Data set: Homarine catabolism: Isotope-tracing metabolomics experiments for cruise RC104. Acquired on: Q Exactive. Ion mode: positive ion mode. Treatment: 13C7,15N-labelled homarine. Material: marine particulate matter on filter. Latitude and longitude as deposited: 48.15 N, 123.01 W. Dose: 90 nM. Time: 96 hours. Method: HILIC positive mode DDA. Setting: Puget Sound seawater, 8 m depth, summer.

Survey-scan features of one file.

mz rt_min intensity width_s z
121.040 3.72 2.1e5 31 1
150.112 3.75 1.3e5 20 -
252.109 3.79 1.1e6 35 1
136.062 3.87 3.7e5 35 1
189.123 3.87 2.2e5 47 -
116.071 3.87 7.2e4 32 -
150.112 3.89 1.3e5 23 1
124.039 3.91 3.7e6 29 1
219.134 4.04 1.6e5 47 -
260.160 4.16 8.5e4 97 1
163.133 4.25 1.1e5 22 -
154.053 4.35 1.7e5 29 1
128.953 4.67 8.0e4 143 -
268.104 4.93 1.1e6 33 1
163.133 4.93 1.3e5 28 -
194.084 5.13 9.8e4 10 -
119.035 5.13 8.7e4 29 -
136.062 5.15 1.9e7 30 1
137.059 5.15 1.2e6 25 -
138.062 5.22 1.3e5 26 -
194.084 5.22 8.9e4 6 -
182.081 5.27 1.4e5 29 -
194.084 5.37 9.4e4 10 -
107.967 5.47 1.0e5 70 -
114.066 5.54 1.1e5 26 -
126.066 5.69 6.8e4 30 -
100.076 5.74 8.1e4 6 -
138.084 5.80 1.0e5 14 -
339.264 5.82 1.6e5 323 -
100.076 5.84 9.3e4 5 -
154.053 5.86 1.7e5 20 -
84.058 5.88 7.0e4 31 -
138.076 5.97 6.7e4 24 -
138.475 6.00 2.3e5 20 -
138.084 6.00 1.4e5 14 -
95.069 6.00 1.0e5 29 -
100.076 6.02 1.1e5 20 -
96.045 6.04 1.9e5 31 -
119.060 6.06 3.7e5 26 -
101.083 6.06 2.7e5 17 -
138.025 6.06 1.8e5 21 -
196.004 6.06 7.8e4 30 -
174.022 6.08 5.8e5 26 -
138.024 6.08 1.4e5 15 -
100.079 6.08 7.7e4 22 -
196.108 6.11 1.4e6 25 1
204.128 6.11 3.4e5 24 -
142.062 6.11 3.1e5 27 -
160.037 6.11 2.2e5 22 -
138.140 6.11 1.7e5 13 -
138.085 6.11 1.7e5 6 -
138.072 6.11 6.8e4 22 -
145.078 6.13 5.9e6 29 -
94.065 6.13 1.6e6 30 -
275.102 6.13 2.5e5 14 1
148.079 6.13 1.8e5 26 -
78.034 6.13 8.1e4 22 -
125.074 6.13 7.9e4 25 -
138.055 6.14 1.7e8 29 1
146.075 6.14 3.9e7 29 -
145.072 6.14 1.1e7 29 -
144.069 6.14 2.4e6 29 -
144.075 6.14 1.6e6 27 -
64.016 6.14 2.0e5 63 -
138.474 6.14 8.8e4 11 -
219.079 6.14 6.7e4 21 -
139.052 6.16 1.7e6 27 1
143.065 6.16 8.1e5 26 -
143.072 6.16 2.6e5 24 -
137.636 6.16 2.5e5 21 -
93.058 6.16 1.3e5 27 -
203.125 6.16 9.2e4 25 -
175.025 6.16 7.4e4 14 -
145.619 6.16 6.8e4 19 -
101.083 6.18 2.6e5 13 -
283.122 6.18 9.5e4 15 -
141.062 6.18 8.3e4 22 -
137.637 6.20 9.5e4 18 -
120.081 6.22 1.2e6 17 1
163.133 6.22 1.8e5 97 -
137.970 6.22 1.2e5 12 -
246.144 6.22 7.0e4 134 -
166.086 6.24 2.0e6 41 1
284.196 6.24 2.0e5 152 -
330.059 6.26 1.4e5 41 -
259.147 6.26 1.4e5 100 -
138.085 6.26 1.1e5 5 -
90.092 6.28 2.5e5 21 -
215.093 6.28 2.4e5 46 -
103.054 6.28 1.0e5 42 -
158.117 6.30 6.8e4 30 -
120.081 6.34 1.1e6 26 -
138.475 6.36 1.1e5 11 -
174.136 6.40 7.3e4 35 -
194.084 6.49 1.5e5 67 -
136.112 6.63 4.3e5 172 -
118.123 6.77 2.9e5 19 1
155.081 6.88 2.3e5 21 1
188.092 6.88 1.2e5 27 1
138.043 6.97 7.1e5 26 1
98.984 6.97 9.0e4 55 -
137.046 6.99 1.6e7 27 1
182.103 6.99 1.8e6 27 1
175.001 6.99 1.5e5 27 1
295.066 6.99 1.3e5 19 1
159.028 7.02 7.3e5 29 1
201.052 7.02 1.9e5 48 1
240.109 7.02 7.2e4 33 -
183.101 7.04 7.8e4 29 -
99.056 7.06 8.7e5 19 1
218.102 7.13 8.7e4 22 1
130.159 7.15 1.3e5 54 -
112.051 7.18 1.1e6 35 1
228.098 7.18 1.8e5 22 1
144.102 7.20 2.6e6 20 1
168.149 7.20 1.0e5 23 1
212.139 7.22 3.4e5 22 1
127.073 7.36 1.3e6 21 1
285.144 7.38 5.0e6 26 1
132.102 7.38 2.5e6 30 1
76.076 7.38 1.5e6 19 1
163.133 7.38 1.3e5 82 -
118.065 7.43 4.1e5 4 -
119.083 7.43 8.8e4 4 -
86.097 7.46 3.3e5 17 -
128.953 7.46 1.0e5 77 -
157.097 7.48 6.0e5 19 1
138.055 7.52 8.8e5 5 1
196.108 7.52 7.9e4 8 -
152.070 7.56 4.1e5 16 -
106.086 7.58 1.3e5 33 -
162.112 7.58 7.6e4 24 -
130.086 7.61 1.3e5 24 -
119.083 7.63 9.7e5 9 -
162.076 7.63 7.4e4 27 -
161.092 7.65 1.1e5 48 -
118.063 7.67 1.4e5 6 -
234.077 7.69 1.7e5 324 -
100.076 7.69 8.1e4 71 -
89.108 7.69 8.1e4 88 -
119.083 7.71 1.8e6 5 -
118.110 7.71 2.4e5 8 -
118.066 7.75 3.4e5 4 -
118.153 7.77 2.5e5 14 -
118.205 7.77 1.1e5 17 -
118.177 7.79 1.1e5 8 -
117.994 7.79 7.2e4 14 -
118.065 7.80 3.8e5 9 -
64.016 7.80 1.8e5 43 -
174.112 7.80 1.2e5 22 -
118.101 7.80 1.1e5 8 -
118.105 7.80 9.8e4 20 -
118.114 7.80 6.7e4 15 -
118.078 7.84 1.3e6 13 -
117.755 7.84 5.6e5 17 -
118.419 7.84 5.4e5 17 -
118.109 7.84 3.9e5 7 -
118.062 7.84 3.1e5 7 -
117.966 7.84 2.4e5 13 -
118.206 7.84 1.9e5 13 -
121.094 7.84 1.2e5 11 -
121.090 7.84 9.4e4 8 -
176.139 7.86 1.9e6 17 1
86.097 7.86 2.5e5 29 -
205.126 7.86 1.5e5 15 -
118.086 7.88 3.7e8 20 1
235.165 7.88 9.3e5 11 1
140.068 7.88 3.3e5 13 -
117.756 7.88 1.6e5 18 -
118.418 7.88 1.6e5 18 -
119.083 7.90 3.6e6 19 1
152.056 7.90 3.4e5 10 -
102.055 7.90 7.2e4 18 -
204.123 7.92 1.1e6 21 -
141.066 7.92 4.7e5 17 -
118.110 7.92 4.0e5 7 -
170.970 7.92 1.6e5 43 -
60.064 7.92 1.1e5 7 -
118.154 7.94 3.4e5 14 -
118.099 7.94 2.4e5 8 -
118.018 7.94 2.4e5 12 -
118.059 7.94 7.0e4 18 -
151.035 7.94 6.7e4 61 -
150.058 7.96 5.4e5 21 -
118.110 7.96 4.2e5 12 -
118.065 7.96 4.2e5 10 -
118.102 7.96 1.2e5 12 -
242.149 7.96 1.1e5 15 -
118.117 7.96 7.3e4 17 -
183.076 7.96 7.0e4 15 -
117.996 7.99 7.2e4 13 -
213.098 8.03 1.3e5 24 -
100.076 8.03 1.1e5 836 -
152.056 8.05 8.5e5 13 1
133.032 8.05 1.2e5 24 -
186.089 8.05 9.4e4 19 -
257.153 8.05 7.7e4 51 -
268.103 8.07 3.5e5 18 -
124.041 8.07 9.3e4 34 -
203.139 8.09 9.4e4 16 -
198.076 8.11 8.5e5 16 1
118.154 8.11 1.2e5 6 -
291.069 8.13 8.4e4 17 -
141.031 8.15 3.2e5 20 -
62.061 8.15 2.4e5 221 -
269.088 8.17 2.9e5 18 1
314.145 8.17 1.9e5 16 1
231.028 8.17 8.2e4 34 -
137.046 8.19 9.8e5 18 -
190.107 8.21 2.4e5 95 -
160.097 8.25 3.9e5 18 1
218.138 8.25 9.2e4 18 -
194.084 8.27 2.1e5 107 -
139.052 8.32 1.6e5 8 -
205.097 8.32 9.5e4 25 1
188.070 8.35 6.9e4 25 -
128.953 8.37 7.5e4 21 -
138.044 8.37 7.4e4 15 -
139.052 8.39 2.0e5 12 1
138.055 8.41 2.4e7 18 1
94.065 8.41 1.8e5 54 -
512.223 8.41 1.1e5 24 1
175.108 8.50 2.0e5 22 1
178.107 8.57 1.2e6 23 1
174.112 8.57 1.6e5 30 1
139.050 8.57 9.9e4 75 -
112.051 8.62 6.3e5 24 1
244.092 8.62 4.0e5 23 1
204.086 8.62 9.4e4 53 -
148.097 8.64 1.0e6 30 1
97.076 8.64 4.9e5 20 1
143.081 8.67 9.8e6 17 1
118.065 8.67 4.2e5 40 -
144.078 8.67 1.0e5 16 1
225.982 8.73 1.1e5 53 -
104.071 8.78 2.6e6 31 1
162.112 8.78 1.8e6 17 1
227.980 8.79 1.2e5 51 1
158.154 8.84 1.7e5 40 -
152.056 8.86 5.3e6 18 1
144.102 8.86 1.2e6 17 1
118.065 8.86 4.5e5 8 -
153.054 8.86 2.6e5 17 1
174.038 8.86 7.7e4 17 -
236.149 8.88 1.3e7 17 1
168.069 8.88 3.6e5 15 1
146.117 8.88 3.0e5 17 1
197.114 8.88 2.9e5 16 1
237.146 8.88 2.6e5 17 1
200.068 8.88 1.7e5 16 1
176.992 8.88 9.0e4 20 -
241.159 8.88 8.4e4 16 1
340.123 8.88 6.7e4 17 1
240.162 8.91 1.1e5 15 1
239.159 8.91 8.4e4 17 -
121.032 8.95 1.4e7 16 1
122.031 8.95 9.0e4 17 -
163.133 8.97 1.2e5 69 -
189.123 9.01 1.6e5 17 1
160.097 9.03 1.6e6 17 1
180.102 9.03 2.1e5 17 1
171.049 9.03 9.0e4 58 -
261.039 9.03 8.9e4 61 -
166.086 9.08 1.1e5 19 1
180.044 9.08 1.0e5 94 -
173.047 9.15 8.2e4 60 -
130.086 9.17 2.9e5 19 1
97.992 9.22 1.9e5 87 -
158.117 9.22 1.5e5 29 -
141.051 9.24 3.5e5 83 1
198.123 9.24 1.6e5 19 1
161.092 9.24 7.5e4 38 -
146.081 9.29 2.5e5 21 1
124.041 9.29 2.3e5 43 1
165.068 9.29 1.9e5 102 -
139.018 9.31 6.2e5 96 -
118.086 9.33 5.0e6 6 1
138.055 9.33 1.3e6 6 1
276.195 9.33 2.9e5 119 -
146.075 9.33 1.5e5 8 -
137.046 9.33 1.1e5 6 -
162.112 9.33 6.7e4 6 -
155.081 9.36 3.6e6 15 1
124.041 9.40 2.3e5 33 -
117.068 9.40 1.7e5 7 -
138.055 9.40 6.8e4 34 -
106.086 9.43 2.1e5 23 1
146.117 9.45 1.6e5 17 -
116.071 9.52 2.7e7 16 1
70.066 9.52 1.8e6 18 1
117.074 9.52 1.6e6 15 1
117.068 9.52 3.1e5 12 1
212.095 9.57 2.5e6 137 1
284.098 9.57 1.8e5 15 1
198.089 9.63 1.1e5 16 -
246.097 9.63 9.8e4 22 -
252.144 9.63 7.6e4 21 1
152.070 9.71 9.3e4 18 1
144.102 9.72 6.6e5 18 1
170.048 9.75 1.5e5 55 -
142.086 9.82 1.7e5 17 1
98.984 9.84 4.1e5 52 -
172.037 9.84 2.8e5 55 -
155.010 9.86 9.9e5 53 1
134.081 9.86 2.8e5 58 1
174.149 9.86 2.6e5 17 1
140.011 9.91 1.6e5 55 -
132.102 9.93 2.2e7 17 1
143.081 9.93 1.2e6 17 1
166.086 9.93 3.3e5 14 1
133.099 9.93 1.8e5 15 1
757.016 9.93 7.7e4 39 -
124.041 9.95 1.2e5 13 -
173.092 9.97 7.9e4 17 -
160.097 10.01 4.7e5 16 1
137.051 10.03 7.1e4 9 -
148.042 10.07 4.1e5 14 -
135.454 10.12 7.8e4 8 -
135.047 10.20 8.3e7 19 1
162.112 10.20 5.3e6 22 -
182.081 10.20 3.4e5 38 -
63.027 10.20 1.9e5 16 -
136.047 10.22 6.9e5 16 -
88.064 10.22 8.8e4 72 -
718.057 10.25 1.3e5 35 -
94.546 10.25 1.1e5 83 -
135.454 10.25 9.3e4 12 -
135.076 10.25 9.2e4 10 -
146.117 10.28 2.7e6 17 1
163.116 10.28 3.7e5 23 1
134.642 10.28 1.0e5 12 -
130.063 10.30 5.3e5 8 1
338.050 10.30 4.4e5 58 -
138.022 10.30 1.5e5 62 -
160.133 10.30 1.3e5 18 -
607.059 10.30 1.0e5 23 -
339.048 10.30 8.4e4 38 -
717.060 10.32 1.6e6 59 -
719.057 10.32 7.2e5 57 1
177.043 10.32 4.0e5 67 -
707.075 10.32 3.7e5 49 1
161.092 10.32 2.0e5 30 -
446.053 10.32 1.9e5 34 1
444.056 10.32 1.5e5 47 -
550.062 10.32 1.4e5 38 -
181.037 10.32 1.4e5 60 -
393.050 10.32 9.8e4 48 -
497.059 10.32 8.5e4 31 -
605.062 10.32 8.5e4 35 -
418.553 10.32 7.2e4 9 -
713.066 10.34 3.8e6 57 1
711.069 10.34 3.2e6 57 -
179.040 10.34 4.5e5 58 -
340.047 10.34 3.8e5 56 -
552.059 10.34 3.4e5 42 -
100.040 10.34 2.1e5 18 -
873.074 10.34 1.6e5 32 -
342.044 10.34 1.6e5 60 -
874.073 10.34 1.6e5 34 -
872.075 10.34 1.5e5 30 -
875.071 10.34 1.4e5 28 -
871.077 10.34 1.1e5 30 -
340.122 10.34 9.9e4 17 -
129.066 10.36 2.0e7 17 1
130.063 10.36 6.2e5 9 1
551.061 10.36 2.6e5 34 -
716.060 10.36 2.5e5 42 -
285.046 10.36 1.2e5 62 -
556.053 10.36 1.0e5 35 -
553.058 10.38 3.4e5 43 -
554.056 10.38 3.1e5 43 -
336.052 10.38 2.3e5 55 -
499.056 10.38 8.9e4 42 -
709.072 10.40 1.6e6 57 1
262.145 10.40 1.6e5 16 -
876.069 10.40 1.0e5 32 -
236.149 10.41 4.4e7 18 1
237.146 10.41 5.1e5 18 1
712.066 10.41 4.1e5 40 -
555.055 10.41 2.1e5 37 -
283.049 10.41 8.5e4 53 -
448.050 10.43 1.0e5 42 -
391.053 10.43 1.0e5 39 -
239.159 10.43 9.9e4 13 1
287.043 10.43 8.7e4 59 -
158.981 10.43 7.2e4 30 -
124.041 10.45 1.2e5 32 -
64.016 10.47 1.1e5 52 -
144.065 10.50 8.6e4 32 -
187.107 10.52 5.8e5 19 1
606.061 10.52 9.3e4 28 -
274.137 10.54 9.0e4 18 -
116.071 10.54 6.7e4 29 -
98.060 10.56 1.2e5 18 -
75.045 10.56 7.8e4 18 -
272.133 10.58 5.4e6 18 -
93.055 10.58 4.0e5 9 1
277.089 10.58 1.4e5 18 -
145.049 10.60 1.6e5 18 -
203.097 10.60 1.4e5 14 -
